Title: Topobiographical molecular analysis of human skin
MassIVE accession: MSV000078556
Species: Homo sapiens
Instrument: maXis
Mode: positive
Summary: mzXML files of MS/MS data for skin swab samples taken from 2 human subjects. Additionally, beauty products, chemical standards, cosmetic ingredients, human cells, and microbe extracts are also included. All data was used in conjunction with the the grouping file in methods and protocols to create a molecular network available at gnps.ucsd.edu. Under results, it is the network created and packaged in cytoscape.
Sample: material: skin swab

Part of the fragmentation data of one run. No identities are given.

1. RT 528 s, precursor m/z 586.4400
115.112  18.3 | 117.090  29.1 | 173.151  44.6 | 175.133  21.6 | 231.196  20.5 | 233.176  28.8 | 243.172  28.8 | 407.296  29.1 | 446.316  20.1 | 578.777  51.1 | 579.100  21.6 | 579.444  21.9 | 580.420  34.2 | 580.758  32.7 | 581.090  24.1 | 581.430  24.5 | 582.755  21.6 | 582.904  65.8 | 583.404  29.5 | 584.446  61.5 | 584.785  24.1 | 586.433  100.0

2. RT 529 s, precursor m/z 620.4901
115.110  5.6 | 173.152  21.1 | 175.132  7.3 | 231.194  6.0 | 269.719  4.5 | 270.219  4.3 | 298.738  8.3 | 309.196  5.4 | 597.956  5.2 | 611.969  10.5 | 612.470  6.8 | 612.973  3.7 | 616.937  9.6 | 617.432  9.6 | 617.464  9.7 | 617.797  12.2 | 617.939  8.3 | 618.131  5.8 | 618.435  6.2 | 618.478  5.1 | 618.949  4.1 | 620.484  100.0

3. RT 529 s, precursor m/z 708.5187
251.046  16.2 | 283.270  9.9 | 307.102  12.5 | 327.077  28.4 | 328.081  12.5 | 363.173  10.5 | 365.137  16.8 | 366.139  8.0 | 367.133  7.7 | 383.141  94.9 | 384.143  19.6 | 385.150  8.2 | 439.202  69.9 | 440.204  25.0 | 495.265  35.5 | 496.267  9.4 | 551.340  9.9 | 607.390  15.1 | 663.453  100.0 | 664.452  44.9 | 665.450  8.5 | 708.509  97.2

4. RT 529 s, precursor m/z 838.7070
145.121  42.3 | 146.072  7.0 | 204.152  7.0 | 217.180  22.0 | 277.921  7.0 | 286.135  7.2 | 289.236  44.0 | 323.898  7.0 | 357.769  7.0 | 361.295  17.8 | 365.129  7.8 | 433.356  7.8 | 492.368  7.0 | 496.316  6.7 | 505.404  10.0 | 540.898  7.0 | 649.532  7.5 | 661.970  6.7 | 775.519  7.0 | 794.657  8.4 | 834.658  11.4 | 838.697  100.0

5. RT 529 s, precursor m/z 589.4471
115.110  30.7 | 117.090  41.5 | 173.152  100.0 | 175.132  28.6 | 231.195  64.7 | 233.173  33.2 | 243.178  16.7 | 251.158  13.2 | 291.215  33.4 | 337.104  13.2 | 349.256  20.2 | 407.299  16.7 | 580.422  16.7 | 580.762  19.9 | 581.425  19.4 | 582.071  21.8 | 582.957  12.1 | 586.097  23.7 | 586.427  31.5 | 586.773  25.6 | 587.321  29.1 | 587.750  56.3

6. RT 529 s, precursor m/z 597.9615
115.111  27.6 | 117.090  25.6 | 173.153  46.2 | 174.158  9.1 | 214.156  11.3 | 231.195  25.6 | 233.175  25.3 | 241.199  6.4 | 269.719  30.4 | 270.221  10.3 | 272.195  8.7 | 289.235  16.5 | 298.740  19.0 | 299.244  17.2 | 301.218  10.1 | 327.760  15.1 | 328.261  7.6 | 330.235  7.5 | 347.279  6.9 | 356.780  8.8 | 405.316  9.6 | 597.955  100.0

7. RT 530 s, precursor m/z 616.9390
115.111  5.7 | 117.089  4.6 | 173.154  8.4 | 174.159  7.8 | 175.133  7.1 | 231.196  5.8 | 233.172  9.9 | 251.163  6.9 | 298.747  3.8 | 309.216  3.8 | 365.144  4.4 | 597.950  7.2 | 608.417  10.5 | 608.916  14.5 | 609.421  4.9 | 610.439  5.0 | 611.967  17.3 | 612.472  11.9 | 612.957  4.7 | 613.429  8.3 | 613.931  4.4 | 616.934  100.0

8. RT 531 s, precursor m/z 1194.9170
115.111  3.2 | 173.151  5.0 | 527.799  3.2 | 611.431  4.0 | 611.918  3.2 | 612.440  3.7 | 1178.885  2.2 | 1194.903  100.0

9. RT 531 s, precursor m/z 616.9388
115.111  7.6 | 117.089  5.0 | 173.153  17.3 | 175.134  4.0 | 231.193  11.0 | 251.180  5.3 | 280.183  4.3 | 289.236  3.5 | 309.203  3.7 | 312.757  4.8 | 328.748  4.1 | 597.952  3.6 | 608.416  10.5 | 608.919  14.9 | 609.419  4.4 | 611.968  16.4 | 612.472  8.8 | 612.933  5.5 | 613.426  10.7 | 613.931  7.2 | 614.437  4.9 | 616.933  100.0

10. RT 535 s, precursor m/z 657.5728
97.104  8.1 | 109.100  7.8 | 157.085  6.4 | 179.072  6.7 | 203.174  9.6 | 283.270  7.0 | 339.287  100.0 | 340.294  7.8 | 357.297  13.6 | 574.438  7.5 | 576.441  7.2 | 596.377  15.6 | 603.532  36.5 | 604.534  10.7 | 611.420  29.3 | 611.928  10.1 | 612.427  18.3 | 612.923  7.2 | 613.417  6.7 | 621.544  9.9 | 622.547  7.5 | 654.531  6.7

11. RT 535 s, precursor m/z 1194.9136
115.113  2.5 | 159.135  2.1 | 173.153  4.5 | 231.192  3.6 | 249.199  2.6 | 289.231  1.4 | 338.116  1.5 | 407.294  1.4 | 463.361  1.5 | 556.737  1.7 | 564.400  1.8 | 723.913  1.5 | 786.034  1.5 | 848.457  1.6 | 867.348  1.5 | 891.592  1.5 | 982.666  1.6 | 1037.940  1.5 | 1067.010  1.5 | 1192.129  1.5 | 1192.873  1.5 | 1194.901  100.0

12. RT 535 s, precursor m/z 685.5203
157.120  31.8 | 158.130  11.5 | 214.157  11.5 | 310.727  14.3 | 349.150  11.5 | 435.355  12.0 | 570.852  12.4 | 603.429  15.7 | 611.427  62.2 | 611.921  47.0 | 612.424  25.8 | 643.450  12.9 | 676.999  19.4 | 677.507  17.5 | 682.540  19.4 | 682.814  12.4 | 682.984  29.0 | 683.407  17.5 | 683.495  19.4 | 683.814  12.4 | 683.909  14.3 | 685.514  100.0
